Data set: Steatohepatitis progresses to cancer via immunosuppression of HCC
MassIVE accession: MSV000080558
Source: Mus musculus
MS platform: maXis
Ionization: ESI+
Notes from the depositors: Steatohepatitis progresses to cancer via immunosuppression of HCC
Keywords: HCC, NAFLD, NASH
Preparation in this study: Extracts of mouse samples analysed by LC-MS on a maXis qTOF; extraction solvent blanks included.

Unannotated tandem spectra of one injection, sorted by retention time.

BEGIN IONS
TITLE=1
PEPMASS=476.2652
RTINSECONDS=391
415.2141 100
119.0849 79
135.0781 47
476.2696 27
120.0882 26
416.2080 23
281.1383 21
375.8241 11
143.0734 9
434.1820 9
187.1521 9
415.1578 9
355.1309 9
83.0467 8
276.9934 8
272.1084 8
417.2180 8
367.1637 8
161.1318 8
196.1226 8
134.8855 7
129.0498 7
266.1956 7
377.2825 7
85.0970 7
175.0443 6
281.1674 6
371.1706 6
434.6834 6
447.2437 6
456.3140 6
217.0746 6
233.0738 6
351.2281 6
142.9710 6
191.0419 6
END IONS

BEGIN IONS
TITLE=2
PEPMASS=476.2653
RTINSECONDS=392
119.0847 100
415.2124 71
476.2599 24
120.0901 13
416.2131 12
153.0335 11
178.1295 11
434.1864 11
129.0558 11
135.0800 10
133.0626 9
433.1983 9
238.9562 9
327.2437 8
295.9845 7
175.0462 7
81.0701 7
147.0640 7
313.1998 7
422.2174 7
451.2364 7
327.1943 6
417.2273 6
165.0569 6
288.1112 6
300.0825 6
303.1488 6
435.1933 6
91.0540 6
293.1852 6
380.0419 6
183.1426 5
295.1161 5
367.1547 5
430.2283 5
154.9935 5
END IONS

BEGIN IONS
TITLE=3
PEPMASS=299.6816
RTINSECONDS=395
256.1505 100
268.1555 28
265.1594 17
215.1238 17
247.1445 17
238.1513 16
259.1494 15
229.1349 13
257.2396 12
266.1647 12
205.1297 11
277.1755 9
211.1286 9
213.0943 9
246.1466 9
274.1625 9
249.1096 8
298.1536 8
109.1013 7
122.1019 7
129.0484 7
160.0845 7
187.0051 7
289.0753 7
155.0042 7
286.1689 7
220.1326 7
280.9027 7
299.6799 7
81.0661 7
145.1065 7
191.1460 7
197.1132 7
183.1126 6
233.1286 6
158.0072 6
END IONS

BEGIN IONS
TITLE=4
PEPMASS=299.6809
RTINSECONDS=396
256.1542 100
265.1579 89
247.1477 56
229.1377 42
238.1397 23
257.1558 23
249.1453 21
268.1570 21
150.1214 21
178.0905 20
233.1335 18
259.1595 18
223.1331 17
186.0992 16
176.1081 15
224.1188 15
274.1686 15
199.1422 14
157.0862 14
289.1459 14
208.9136 13
248.1534 13
162.9976 12
187.0872 12
230.1468 12
242.1643 12
277.1730 12
277.9255 12
205.1135 12
117.0057 11
163.1120 11
230.9934 11
249.9747 11
266.0667 11
140.9991 11
147.1181 11
END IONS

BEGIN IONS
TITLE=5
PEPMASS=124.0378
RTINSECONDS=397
124.0377 100
113.9544 8
112.0297 6
99.9474 6
109.9443 6
106.0048 6
83.0569 5
END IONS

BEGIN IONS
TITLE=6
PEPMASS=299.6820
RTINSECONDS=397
265.1581 100
256.1502 52
247.1481 47
282.2828 26
284.2985 22
268.1544 21
286.1653 21
224.1284 21
259.1507 18
205.1158 15
277.1717 15
233.1331 15
280.9103 15
223.1394 14
278.0157 14
271.2281 13
189.0231 13
257.2503 13
152.0694 12
271.0050 12
232.1414 12
273.0048 11
233.1139 11
235.1503 11
246.7728 11
238.1474 10
264.1693 10
160.1242 10
88.0766 9
159.1213 9
265.2234 9
275.8963 9
280.2417 9
257.1490 9
124.1171 8
229.1579 8
END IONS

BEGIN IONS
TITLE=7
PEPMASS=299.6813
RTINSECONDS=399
282.2809 100
256.1511 67
257.2480 51
133.0979 47
265.1518 46
241.9857 35
251.0784 34
185.0466 33
192.1066 32
257.1630 32
257.1137 32
176.1025 30
140.0660 29
93.0727 28
247.1397 28
248.1470 27
200.0708 26
200.1187 25
228.1513 25
254.1964 25
164.0461 25
192.9964 25
81.0665 23
153.1243 23
268.1613 23
161.1322 22
223.0438 22
268.2518 22
277.1621 21
208.2051 20
226.1664 20
275.2664 20
159.1214 19
175.0730 19
239.2325 19
252.2646 19
END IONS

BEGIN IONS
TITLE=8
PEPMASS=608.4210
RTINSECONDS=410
357.2805 100
608.4213 68
449.2586 39
431.2460 31
358.2837 27
413.2379 26
467.2681 16
395.2232 16
432.2480 14
599.4200 13
447.2462 13
450.2631 13
429.2354 9
215.1802 8
412.2739 8
359.2854 7
133.1027 7
149.1318 7
247.1690 6
414.2373 6
275.1983 6
448.2392 6
468.2762 6
339.2763 6
195.1376 5
END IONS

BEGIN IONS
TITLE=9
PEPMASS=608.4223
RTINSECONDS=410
608.4212 100
357.2815 87
449.2592 48
431.2479 41
413.2382 21
447.2426 21
467.2697 16
450.2664 16
395.2294 14
432.2444 13
358.2846 11
411.7671 10
411.2617 10
590.4183 9
599.9155 9
429.2354 8
221.1542 7
412.2864 7
339.2701 7
414.2357 7
357.2420 6
171.1061 6
430.2475 6
321.2625 6
394.2637 6
599.4102 5
359.2824 5
261.1870 5
412.2366 5
215.1842 4
201.1656 4
391.1906 4
448.2461 4
466.2565 4
462.3145 4
247.1699 4
END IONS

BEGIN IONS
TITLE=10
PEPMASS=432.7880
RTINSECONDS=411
412.2765 100
357.2812 85
413.2396 59
431.2459 57
421.2787 51
403.2692 30
358.2884 19
412.7734 17
414.2361 17
395.2313 17
421.7841 16
161.1380 10
229.1925 9
215.1823 9
275.2030 9
359.2865 9
403.6993 9
394.2697 8
411.2606 8
369.2441 8
175.1491 7
157.9617 7
431.2028 7
119.0874 7
396.2191 7
403.7771 7
429.2196 6
157.0997 6
169.1132 6
422.7844 6
189.1343 6
415.3226 6
403.2100 5
75.0438 5
84.0821 5
261.1861 5
END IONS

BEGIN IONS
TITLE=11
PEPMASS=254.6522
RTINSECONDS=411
225.1369 100
234.1385 82
81.0676 35
233.1309 31
178.0963 28
125.8562 28
226.1366 28
144.0585 22
216.1295 22
245.8124 19
107.0878 16
170.0686 16
189.0916 16
191.1026 16
133.0321 15
177.0894 15
250.0913 15
253.1126 15
142.0450 14
79.0201 14
245.1386 14
152.0674 13
157.0201 13
198.1152 13
220.1028 13
179.1072 13
192.0909 12
207.1154 12
227.1328 12
251.0903 11
123.1178 11
145.0368 11
END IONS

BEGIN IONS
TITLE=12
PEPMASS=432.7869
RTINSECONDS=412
357.2793 100
412.2732 95
421.2835 78
431.2524 61
403.7739 54
413.2357 51
421.7815 45
358.2742 40
395.2207 31
403.2671 30
203.1780 27
323.1917 26
396.2385 26
247.1709 24
275.1619 22
394.7704 20
261.1842 19
415.3315 19
345.2332 17
345.2560 17
404.7813 17
107.0874 16
303.2323 16
139.0765 15
145.1048 15
196.1410 15
404.2713 15
421.2417 15
91.0104 15
119.0840 15
329.6505 15
401.2879 14
378.2608 14
397.2630 14
401.6747 14
74.8926 13
END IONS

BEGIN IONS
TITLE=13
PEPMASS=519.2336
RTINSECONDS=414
381.2357 100
519.2372 79
399.2464 52
335.1904 34
445.1915 34
463.2132 32
184.0680 28
337.2060 27
400.2458 27
363.2224 23
517.3133 20
431.2473 18
449.2539 18
495.2740 18
501.3179 17
382.2407 16
314.1774 16
413.2467 16
256.0986 15
457.1692 15
167.0737 15
428.5037 15
202.0144 14
265.2643 14
395.2374 14
422.2209 14
467.2621 14
406.4187 13
439.3091 13
471.2783 13
86.0958 13
155.0403 13
517.3728 13
229.0788 12
251.9767 12
461.8112 12
END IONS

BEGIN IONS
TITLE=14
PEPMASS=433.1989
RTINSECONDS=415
433.2014 100
369.2404 24
323.1989 17
324.2096 14
345.2518 12
125.9351 11
199.1321 11
415.3202 11
379.0534 10
200.0884 9
208.1057 9
297.0213 9
300.1362 9
370.9964 9
203.0316 8
207.1218 8
169.0184 7
284.9222 7
331.2047 7
349.2846 7
135.0029 7
415.2079 7
91.0119 7
320.9837 7
173.1323 6
234.8574 6
321.1992 6
332.2741 6
385.1547 6
406.1636 6
368.9185 6
397.3171 6
414.3046 6
426.8728 6
430.2852 6
175.0281 5
END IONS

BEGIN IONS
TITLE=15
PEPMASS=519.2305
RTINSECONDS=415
381.2289 100
519.2296 89
382.2392 30
353.2054 28
445.1930 28
517.3536 22
399.2444 20
502.2975 19
245.1463 17
307.2605 17
427.1783 17
337.2077 17
455.2674 17
507.5103 17
193.0885 16
292.1885 15
459.2296 15
104.1059 14
350.1246 14
463.2075 14
446.1958 13
456.2880 13
343.2457 13
398.1624 13
493.2434 13
185.0484 12
251.0834 12
297.9923 12
265.2735 12
495.2633 12
498.4935 12
141.0235 11
174.1313 11
201.0444 11
362.2093 11
504.2656 11
END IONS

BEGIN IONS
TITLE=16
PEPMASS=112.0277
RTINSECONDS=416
112.0265 100
93.0177 41
98.0161 40
97.0099 25
84.0136 23
106.0133 22
88.0045 20
109.0169 19
106.0312 14
110.0173 14
91.0224 13
103.0203 12
100.0219 11
83.0593 8
107.8984 6
END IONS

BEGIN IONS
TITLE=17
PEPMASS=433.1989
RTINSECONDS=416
433.2031 100
387.2619 19
369.2421 19
416.3390 12
397.3096 11
345.2418 10
275.1635 10
245.1896 9
431.2708 9
362.1698 9
217.1066 8
246.0986 8
323.1899 8
408.2398 8
295.2259 8
419.2505 8
118.0842 7
119.0871 7
125.9401 7
307.2549 7
379.1273 7
273.1112 7
344.0306 7
358.2730 6
202.1109 6
366.1664 6
368.3176 6
395.2874 6
370.2391 6
149.0110 6
161.1326 5
247.1735 5
369.8717 5
370.0295 5
389.9871 5
209.1851 5
END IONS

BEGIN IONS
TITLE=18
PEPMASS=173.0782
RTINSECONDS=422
173.0780 100
150.0127 41
132.0013 20
149.9361 17
84.9608 14
88.0134 11
104.0076 11
114.0527 8
154.9789 8
126.0534 7
END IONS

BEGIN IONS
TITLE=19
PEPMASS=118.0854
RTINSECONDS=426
118.0853 100
98.0177 11
END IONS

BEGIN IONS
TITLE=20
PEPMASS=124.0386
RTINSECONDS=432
124.0387 100
106.0298 3
END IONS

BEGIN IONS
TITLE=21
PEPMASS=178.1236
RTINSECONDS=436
178.1249 100
119.0494 15
167.0264 12
149.0111 9
134.0267 8
81.0647 7
162.1139 7
140.0380 6
151.1478 6
153.9771 6
175.1665 5
122.0555 4
137.9610 4
104.0520 4
159.0067 4
END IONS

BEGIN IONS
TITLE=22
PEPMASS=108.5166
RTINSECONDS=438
87.0042 100
96.0042 44
105.0285 28
90.9476 16
END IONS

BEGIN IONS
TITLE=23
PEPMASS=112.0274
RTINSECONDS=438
112.0276 100
93.0184 29
106.0145 14
88.0234 9
96.9993 9
99.0175 7
90.9446 3
END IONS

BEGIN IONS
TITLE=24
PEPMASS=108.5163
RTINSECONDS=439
96.0062 100
86.0071 95
87.0022 90
95.0082 59
105.0264 52
77.9971 45
END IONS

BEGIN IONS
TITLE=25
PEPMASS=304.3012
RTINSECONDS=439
304.3049 100
212.2372 15
91.0517 12
282.1594 7
240.1535 6
213.2384 6
267.9011 6
157.0796 5
109.1029 5
162.8349 5
182.0302 4
281.1381 4
302.3181 4
227.1571 4
250.9930 4
285.3095 4
133.0999 4
210.8992 4
230.9190 4
112.9241 4
180.1035 4
93.0706 3
154.0829 3
233.0652 3
217.1024 3
271.0867 2
END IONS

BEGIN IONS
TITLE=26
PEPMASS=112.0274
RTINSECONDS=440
112.0272 100
93.0184 20
99.0130 16
98.0173 15
97.0246 15
90.0130 12
103.0186 12
109.0173 11
106.0124 11
107.0234 10
100.0157 9
110.0363 8
END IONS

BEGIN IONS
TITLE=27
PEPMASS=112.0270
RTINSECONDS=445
112.0274 100
99.0199 25
87.9998 19
84.0159 14
109.0202 14
98.0148 12
110.0126 11
93.0159 7
90.0133 7
100.0081 6
107.0203 6
89.9481 5
END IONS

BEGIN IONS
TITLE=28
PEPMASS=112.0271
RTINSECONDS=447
112.0264 100
106.0167 37
100.8749 16
75.0404 13
99.0128 13
97.0080 13
93.0188 12
88.0018 9
95.0572 9
END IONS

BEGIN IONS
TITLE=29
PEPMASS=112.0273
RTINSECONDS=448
112.0266 100
97.0096 23
84.0153 9
93.0184 8
109.0207 7
91.0064 7
103.0228 7
89.0092 6
98.0092 6
99.0182 5
106.8851 4
END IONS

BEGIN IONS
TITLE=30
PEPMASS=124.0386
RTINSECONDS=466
124.0389 100
99.9442 8
END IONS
